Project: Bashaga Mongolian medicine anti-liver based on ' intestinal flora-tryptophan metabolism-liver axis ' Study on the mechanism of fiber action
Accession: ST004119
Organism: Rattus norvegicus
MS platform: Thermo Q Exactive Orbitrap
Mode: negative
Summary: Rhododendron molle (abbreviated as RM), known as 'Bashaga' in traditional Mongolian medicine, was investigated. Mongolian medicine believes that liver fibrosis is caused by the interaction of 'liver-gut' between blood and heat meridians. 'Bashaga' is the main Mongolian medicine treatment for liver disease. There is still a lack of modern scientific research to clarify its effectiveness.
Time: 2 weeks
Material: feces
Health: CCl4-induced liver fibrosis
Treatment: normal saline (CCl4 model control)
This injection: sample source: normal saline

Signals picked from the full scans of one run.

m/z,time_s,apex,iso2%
245.8947,175,6.4e4,-
393.1219,175,4.9e4,-
223.1085,175,4.9e4,-
224.0198,175,4.5e4,-
303.0637,175,4.3e4,-
264.0879,177,3.3e5,-
181.0500,177,2.6e5,-
243.1713,177,2.3e5,-
485.1129,177,2.0e5,-
261.1245,177,1.4e5,-
348.1228,177,1.2e5,-
193.0534,177,1.0e5,-
350.0885,177,1.0e5,-
227.0559,177,8.9e4,-
347.0807,177,8.4e4,-
255.0513,177,7.8e4,-
301.0752,177,7.4e4,-
330.0653,177,6.3e4,-
284.1257,177,4.6e4,-
324.1565,177,4.2e4,-
403.0702,177,3.9e4,-
242.1034,177,3.8e4,-
269.0671,177,3.5e4,-
461.1853,180,1.8e5,-
265.0753,180,1.7e5,-
297.0984,180,1.5e5,-
349.0962,180,1.4e5,-
409.2811,180,1.4e5,-
189.1126,180,1.4e5,-
245.1028,180,1.3e5,-
200.0923,180,1.3e5,-
325.1845,180,1.2e5,-
435.1304,180,1.2e5,-
148.0394,180,1.2e5,-
513.1074,180,1.1e5,-
295.0495,180,1.0e5,-
243.0621,180,1.0e5,-
246.1429,180,9.8e4,-
345.0647,180,8.6e4,-
443.2289,180,6.7e4,-
